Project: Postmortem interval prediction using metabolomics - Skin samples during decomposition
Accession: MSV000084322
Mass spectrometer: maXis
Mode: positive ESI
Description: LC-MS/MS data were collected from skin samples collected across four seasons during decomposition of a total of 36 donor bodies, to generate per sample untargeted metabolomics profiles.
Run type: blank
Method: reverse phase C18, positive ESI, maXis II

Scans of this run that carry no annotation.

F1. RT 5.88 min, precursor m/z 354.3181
162.1033 18
276.9711 12
293.1438 23
303.1320 13
310.0820 12
313.2442 25
313.2866 17
314.2153 16
330.9673 16
331.2263 13
331.3022 100
332.2810 14
335.1354 22
339.2107 16

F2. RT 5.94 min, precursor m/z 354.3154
101.0419 23
163.0705 19
189.1736 23
293.1787 28
295.1936 19
313.2739 29
315.0048 26
331.2445 31
331.2849 50
331.3064 63
332.2723 23
332.2972 20
349.3107 19
354.3201 100

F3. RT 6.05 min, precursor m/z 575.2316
234.1168 7
261.1025 34
262.1063 7
263.1705 7
337.1069 96
337.2121 7
338.0341 6
338.1042 20
364.9821 8
365.0515 7
365.1328 100
366.0723 12
366.1334 28
367.1257 10

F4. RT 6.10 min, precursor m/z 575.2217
185.1673 13
233.0721 9
261.1077 54
263.1122 8
329.2066 8
337.0986 98
338.1148 23
363.9772 8
365.0337 20
365.1305 100
366.1375 33
367.1461 13
499.0797 10
515.1737 11

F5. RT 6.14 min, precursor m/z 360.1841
105.0307 11
105.1180 7
163.0755 100
167.9917 9
201.1521 5
318.2046 8
339.1039 7
339.2181 9
341.1826 11
343.1074 10
355.1531 10
357.0028 6
357.2216 6

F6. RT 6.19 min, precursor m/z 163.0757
105.0358 21
142.0317 10
163.0732 100

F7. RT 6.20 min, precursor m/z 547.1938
233.0783 14
234.0840 5
336.9868 2
337.1016 100
338.0662 2
338.1051 20
339.1133 7
361.2946 2
365.1285 2
368.3961 3
454.0308 2
545.3616 2

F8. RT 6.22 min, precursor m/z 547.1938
233.0699 11
336.9987 2
337.1027 100
338.0764 7
338.1114 20
339.1077 4
340.2264 2
537.4991 2

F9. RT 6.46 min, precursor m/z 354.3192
93.0347 11
117.0755 9
131.0813 27
161.0957 13
163.0987 10
199.0953 11
223.0675 13
313.2458 14
314.2985 11
315.2075 11
331.2314 12
331.2974 75
352.2271 9
354.3186 100

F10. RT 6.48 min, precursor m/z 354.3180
75.0137 21
94.9875 15
132.0825 20
285.2641 19
313.2441 16
313.2746 21
314.2917 32
315.3084 25
325.0000 18
331.2622 20
331.3031 76
332.2568 17
332.3020 38
354.3171 100

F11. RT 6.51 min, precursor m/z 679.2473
337.1041 54
338.1081 11
365.1347 100
366.1334 20
367.1421 2

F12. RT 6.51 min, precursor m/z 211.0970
80.9510 18
105.0344 66
129.0702 5
149.0587 100

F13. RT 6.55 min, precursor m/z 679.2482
337.1048 50
338.1112 8
365.0517 4
365.1358 100
366.1374 19
367.1503 2

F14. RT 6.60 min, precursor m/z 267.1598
137.1299 98
228.1316 77
245.0410 51
249.1467 77
251.1475 74
251.2014 100

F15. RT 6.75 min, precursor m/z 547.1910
183.0979 3
233.0818 20
235.0826 3
265.2477 2
310.0872 2
335.9441 2
336.9282 3
336.9934 7
337.1033 100
338.0974 24
339.1203 3
341.9372 3
351.0350 3
389.0131 3

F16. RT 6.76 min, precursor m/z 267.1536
172.1468 8
208.8116 17
240.1755 15
249.1503 25
249.2038 6
251.1842 12
267.1549 100

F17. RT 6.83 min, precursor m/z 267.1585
99.1199 73
207.0883 80
209.0763 90
231.2095 88
248.2534 100
249.1251 98
249.1528 84
250.1526 53

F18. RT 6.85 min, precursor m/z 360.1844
79.0083 20
105.0376 18
106.0375 11
131.0185 14
163.0342 13
163.0776 100
187.8927 3
221.1172 13
226.9531 8
227.1043 7
300.9361 8
320.9172 7
358.3411 9

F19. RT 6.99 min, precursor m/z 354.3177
95.0200 13
97.0480 10
99.0583 16
218.8695 11
295.2893 14
313.2890 26
314.2924 18
331.2046 12
331.2397 12
331.3007 100
332.1726 12
332.2962 40
349.2877 12
349.3335 18

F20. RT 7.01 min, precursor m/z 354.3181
99.0633 6
107.0553 10
121.0677 7
147.0729 10
155.1810 7
259.1637 7
312.7568 8
313.3000 25
314.3009 15
331.2992 100
332.2736 6
332.3072 12
349.3185 15
354.3228 90

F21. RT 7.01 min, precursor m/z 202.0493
87.0299 17
165.0550 16
183.1324 10
202.0519 100

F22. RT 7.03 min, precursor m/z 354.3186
93.0391 15
96.0070 18
97.0023 17
117.0776 16
121.0724 21
145.1074 19
251.2752 16
313.0072 17
313.2961 22
314.2932 23
331.2571 30
331.3036 98
349.3120 22
354.3174 100

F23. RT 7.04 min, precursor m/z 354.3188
95.0872 8
113.0863 6
133.0812 7
145.1080 11
147.0816 12
211.2501 6
279.2184 6
313.0632 6
313.2885 15
331.3029 100
332.2554 7
332.3038 13
352.2966 6
354.3191 64

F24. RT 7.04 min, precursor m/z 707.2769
184.0634 8
233.0678 5
337.0159 5
337.0668 11
337.0993 13
365.0526 10
365.1369 100
366.0674 8
366.0917 7
366.1286 16
392.1148 4
394.2614 4
399.2325 4
480.8656 5

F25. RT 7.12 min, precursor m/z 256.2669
88.0766 9
104.0915 6
158.1409 5
163.1444 5
217.0257 5
237.2188 6
256.2643 100

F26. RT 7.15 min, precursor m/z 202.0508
201.9735 8
202.0467 100
202.1137 21

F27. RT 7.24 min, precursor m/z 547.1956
189.0422 4
233.0754 15
234.0781 3
283.0291 3
334.9796 3
337.0002 3
337.1048 100
338.1042 26
339.1078 4
339.1396 4
374.6815 4
434.4375 4
475.3201 4
545.3818 4

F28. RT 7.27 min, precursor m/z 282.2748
83.0916 8
91.0550 11
95.0881 9
97.0667 10
100.0778 9
115.0778 11
129.0904 8
142.1226 9
167.1339 11
185.1535 16
209.1766 11
247.2470 18
265.2467 23
282.2723 100

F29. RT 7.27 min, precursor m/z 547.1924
233.0257 6
233.0569 8
233.0815 26
234.0564 6
235.0972 3
291.2331 4
332.2909 3
337.0353 6
337.1038 100
338.1059 30
339.1119 13
476.9527 5
508.9547 6
545.0076 3

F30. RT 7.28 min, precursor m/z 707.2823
206.1195 4
233.0778 5
261.1143 5
317.2144 6
337.0714 4
337.1054 14
358.1957 5
365.0966 22
365.1343 100
366.1342 13
378.9867 5
407.1608 6
409.0612 5
619.3349 5

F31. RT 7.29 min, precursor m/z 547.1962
200.1524 5
233.0611 16
233.0790 14
234.0827 9
235.0945 3
261.0788 2
298.3411 3
337.0296 8
337.1024 100
338.0980 17
339.0655 3
365.1177 3
366.1607 3
490.8759 3

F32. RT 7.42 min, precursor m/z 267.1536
137.1283 13
209.0820 18
233.0562 29
239.1220 20
264.0468 11
267.1541 100

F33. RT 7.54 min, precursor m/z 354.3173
99.0653 8
113.0815 8
118.0764 7
129.0701 17
147.0876 12
149.0869 7
251.2763 7
295.2698 8
313.2662 11
313.2910 7
331.2962 99
332.2893 20
349.2820 9
354.3170 100

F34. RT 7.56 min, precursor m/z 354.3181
81.0016 7
97.0990 9
114.0763 7
117.0741 9
311.2658 9
313.2550 20
313.2896 37
315.2943 6
331.3007 100
332.2564 7
332.3040 13
333.3125 6
349.2949 6
354.3208 83

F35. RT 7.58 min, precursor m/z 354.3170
95.0139 4
113.0198 4
117.0741 4
121.0613 4
131.0910 5
230.1302 4
313.2955 11
331.3009 100
332.2668 5
332.3060 22
333.2955 4
349.3099 7
349.3246 6
354.3194 75

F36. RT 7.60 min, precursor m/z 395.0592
95.0832 11
179.1024 12
273.0226 19
327.0371 22
337.1044 100
338.0955 8
352.0359 24
353.2785 25
354.2876 9
354.3128 19
355.2859 12
377.2233 18
393.1228 12
393.2965 14

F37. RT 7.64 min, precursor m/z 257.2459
85.1049 10
117.0661 17
121.1059 12
125.1349 11
163.0539 17
163.0839 22
181.1113 21
201.1953 12
238.2167 18
257.2419 100

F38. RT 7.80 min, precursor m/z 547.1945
227.9263 4
233.0822 11
234.9990 4
249.1094 5
251.1350 5
260.0989 5
322.3950 5
331.2983 6
337.0476 9
337.1061 100
338.1033 23
339.1081 7
491.0059 5
497.0345 4

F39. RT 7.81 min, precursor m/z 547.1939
233.0514 12
233.0839 10
234.0666 3
306.8494 3
331.2839 2
337.0559 9
337.1082 100
338.0621 5
338.1065 10
339.0732 4
339.1212 3
456.3172 3
463.1834 3
487.1409 3

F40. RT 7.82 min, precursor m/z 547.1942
233.0491 5
233.0787 12
265.0170 4
331.9961 3
337.0066 11
337.1011 100
338.0410 3
338.0990 29
341.2272 2
465.2172 5
485.2174 2
488.4377 5

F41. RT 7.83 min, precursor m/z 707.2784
227.1302 4
246.1139 4
263.1178 4
288.1544 4
337.0608 6
337.1074 8
365.0055 4
365.0645 11
365.1358 100
366.0639 5
366.1378 34
367.0784 5
381.2990 4
705.5093 4

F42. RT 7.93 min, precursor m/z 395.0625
207.0969 12
220.1380 11
243.1297 12
261.1154 9
331.1561 10
335.2114 11
337.0651 16
337.1045 100
337.2084 10
338.1011 12
353.2064 9
353.2788 21
356.2017 9
393.2961 8

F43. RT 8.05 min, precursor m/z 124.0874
90.0795 5
124.0883 100

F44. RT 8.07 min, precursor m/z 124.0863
123.0918 11
123.1242 7
124.0322 8
124.0871 100

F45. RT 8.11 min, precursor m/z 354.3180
85.0489 5
99.0643 6
131.0905 8
222.9774 5
244.2210 5
295.2835 6
313.2866 15
314.3013 5
331.1717 5
331.2990 100
332.3113 33
333.2544 6
349.3126 19
354.3155 68

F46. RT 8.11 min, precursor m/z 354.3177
83.0862 4
117.0693 6
131.0892 9
148.0829 5
197.2212 4
245.2079 4
295.2714 5
313.2932 21
314.2840 5
331.3033 100
332.3044 29
333.3096 6
349.3044 6
354.3177 100

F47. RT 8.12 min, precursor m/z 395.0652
161.1429 27
191.0644 14
195.1154 30
233.0830 21
281.1800 16
336.9790 26
337.0984 100
338.0881 17
338.1118 28
349.1593 12
353.3018 20
359.2131 14
393.1956 24
393.3060 19

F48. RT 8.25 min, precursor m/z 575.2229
233.0764 10
261.0073 6
261.1059 54
262.1140 7
321.2395 7
337.1002 88
338.0760 6
338.1098 16
339.0905 8
365.0944 27
365.1374 100
366.1248 16
367.1324 8
386.9866 6

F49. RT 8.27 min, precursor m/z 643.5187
82.9318 27
115.0826 41
171.0140 100
172.0111 36
175.1339 37
176.0435 26
223.0760 26
263.2066 35
310.3122 29
329.1612 28
365.1245 22
373.2933 26
391.3029 41
405.3798 34

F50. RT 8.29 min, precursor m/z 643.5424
117.0886 6
155.0178 8
171.0051 9
171.0170 9
298.2842 9
337.0997 7
338.1025 6
361.2678 6
366.1469 6
368.2011 7
387.1851 6
391.3059 10
559.2735 6
643.5334 100

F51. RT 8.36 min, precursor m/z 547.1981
204.0551 4
218.0336 5
233.0686 16
267.1598 3
275.2090 3
295.8161 4
337.0469 12
337.1053 100
337.9345 5
338.1021 12
347.2080 4
355.1235 4
462.9917 4
544.4559 3

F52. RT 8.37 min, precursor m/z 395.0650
134.0580 15
213.1126 15
233.0805 10
233.2759 5
328.2215 15
337.1024 100
337.1698 12
338.0914 10
338.1189 35
339.1222 7
372.1870 12
393.1781 17
393.2625 21
393.2986 71

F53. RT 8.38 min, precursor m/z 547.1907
207.0818 6
233.0778 29
257.2664 8
326.9579 7
332.0350 7
337.0122 4
337.1081 100
337.1794 5
338.0024 7
338.0687 7
338.1188 27
353.2695 6
487.4638 8
517.4468 5

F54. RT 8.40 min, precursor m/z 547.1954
233.0783 14
234.0796 3
337.0490 14
337.1068 100
338.0118 3
338.0340 5
338.1089 24
339.0508 4
339.1006 7
365.1433 4
381.2724 3
440.4436 8
486.2524 5

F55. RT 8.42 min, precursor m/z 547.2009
192.9933 5
205.0870 6
208.1370 5
233.0431 6
276.9986 5
278.9214 7
305.0731 5
308.1514 6
320.9540 6
326.7546 7
336.8904 6
337.0212 11
337.1028 100
338.1041 32

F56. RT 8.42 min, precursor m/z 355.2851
115.0716 33
192.0125 52
216.9246 90
222.0473 55
295.9211 30
312.0892 54
331.3090 100
353.2600 74

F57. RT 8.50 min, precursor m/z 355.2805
189.0586 96
222.0495 92
223.0594 100
237.1797 21
313.2743 69
353.2469 87

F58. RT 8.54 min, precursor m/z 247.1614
124.0854 100
125.0923 31
206.1380 27

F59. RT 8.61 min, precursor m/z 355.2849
333.6511 5
336.1956 22
353.3545 11
355.2802 100

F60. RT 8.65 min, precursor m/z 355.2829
88.0666 18
217.7608 5
222.0505 17
353.3402 12
355.2846 100

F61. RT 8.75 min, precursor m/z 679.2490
337.1035 46
338.1053 9
339.1111 2
365.1330 100
366.1374 20
367.1425 4

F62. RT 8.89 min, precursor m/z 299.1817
88.0793 75
140.1169 100
161.0160 61
257.2377 40
297.1519 26

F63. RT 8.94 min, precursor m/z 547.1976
212.8119 6
233.0817 17
234.0852 6
305.1398 6
321.1132 7
332.0373 5
337.0079 6
337.0301 8
337.0978 100
338.0687 10
338.1111 14
338.2567 6
365.1261 8
386.1888 6

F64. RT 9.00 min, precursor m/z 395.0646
288.2729 23
337.0081 12
337.1001 100
338.0775 37
378.3402 14
393.1283 12

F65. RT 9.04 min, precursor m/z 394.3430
125.0974 24
205.1247 17
233.0732 17
277.0714 16
283.2253 13
322.2501 36
323.2361 14
337.1078 93
394.3434 100

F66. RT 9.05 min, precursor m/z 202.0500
115.9804 20
135.0622 16
156.1350 13
161.9612 15
186.9080 8
187.8540 4
202.0471 100

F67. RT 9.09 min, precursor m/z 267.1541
111.0787 100

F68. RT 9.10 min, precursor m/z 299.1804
189.1510 10
193.9674 5
228.2412 15
253.0957 14
279.2155 13
280.2041 3
280.2346 10
299.1824 100

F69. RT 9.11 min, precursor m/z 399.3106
233.0733 18
299.1376 18
337.0650 13
337.1068 13
338.0845 4
339.1134 26
379.3062 26
397.1968 15
397.2711 8
399.3078 100

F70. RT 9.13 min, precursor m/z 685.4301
263.1532 5
267.0892 5
337.1100 16
362.2690 6
365.1270 7
366.1495 6
367.9150 5
383.1535 7
429.2874 5
445.2296 5
496.2612 5
497.2873 5
617.4890 6
685.4273 100

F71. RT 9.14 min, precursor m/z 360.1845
105.0333 13
151.0769 6
163.0776 100
164.0816 11

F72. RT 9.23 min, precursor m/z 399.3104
167.1073 17
233.0503 8
259.1526 9
260.8264 7
339.0179 7
399.3048 100

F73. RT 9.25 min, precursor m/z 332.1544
149.0598 100
149.9274 7
156.9796 14
217.1121 15
274.9936 16
286.9094 13
295.0714 16
316.1265 12

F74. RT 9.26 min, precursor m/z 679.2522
337.1024 47
338.1044 10
365.1338 100
366.1367 23
367.1396 3

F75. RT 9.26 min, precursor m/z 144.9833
121.9329 22
121.9658 100
131.9565 14

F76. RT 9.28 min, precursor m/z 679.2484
337.1027 45
338.0989 6
365.1348 100
366.1374 16

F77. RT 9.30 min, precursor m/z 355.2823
222.0465 58
296.2881 58
338.3427 100
339.1129 93

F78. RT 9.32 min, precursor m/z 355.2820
121.0099 13
188.9971 4
189.0526 5
241.0684 11
312.1253 3
314.9607 4
338.7941 2
355.2794 100

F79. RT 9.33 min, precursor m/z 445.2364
101.0717 25
179.0351 16
179.0738 19
236.1959 13
243.1218 24
315.0934 19
337.0718 17
343.1812 16
402.6688 16
442.8369 6
443.2640 13
443.3531 21
445.2362 100

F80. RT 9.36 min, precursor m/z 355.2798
231.1327 11
256.1453 8
316.7588 4
355.2784 100

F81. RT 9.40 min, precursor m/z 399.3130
327.2158 24
337.0699 17
337.1043 100
339.1164 16
397.1728 26
397.2168 12

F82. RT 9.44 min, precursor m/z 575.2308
197.1416 26
198.2089 19
233.1705 32
258.1257 18
261.1055 43
277.2000 17
287.1359 18
293.1845 21
337.0584 26
337.1012 100
338.1073 46
365.1246 87
366.1072 17
366.1285 20

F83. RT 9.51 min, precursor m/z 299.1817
279.2131 22
299.1828 100

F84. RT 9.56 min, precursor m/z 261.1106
209.1602 100

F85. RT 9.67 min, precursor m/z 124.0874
123.0770 1
123.0926 2
124.0611 12
124.0881 100

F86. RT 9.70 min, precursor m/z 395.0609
233.0939 13
263.1018 14
337.1002 100
338.0970 14
339.0841 6
340.4059 6
349.1839 5
393.1593 12
393.2118 13

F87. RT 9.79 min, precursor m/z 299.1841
129.9899 21
231.1110 17
233.0775 13
252.8416 8
253.1665 12
299.1859 100

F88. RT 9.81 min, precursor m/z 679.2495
337.1039 49
338.0995 9
365.1340 100
366.1401 22
367.1529 4

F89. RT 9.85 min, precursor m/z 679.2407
337.1041 41
338.1107 12
365.1348 100
366.1356 15
367.1393 2

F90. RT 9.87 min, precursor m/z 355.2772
80.9231 10
222.0539 14
267.1233 11
330.1699 8
335.1340 17
355.2811 100

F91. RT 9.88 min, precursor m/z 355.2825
170.0294 100
187.9507 95
216.9777 95
338.2026 69
353.2178 69

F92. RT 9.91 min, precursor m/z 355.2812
218.9134 13
276.2712 17
288.0966 8
312.3300 10
313.0641 8
317.0307 13
353.2081 12
355.2829 100

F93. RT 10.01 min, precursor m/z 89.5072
77.9993 15
81.9400 12
86.9911 37
87.0049 100
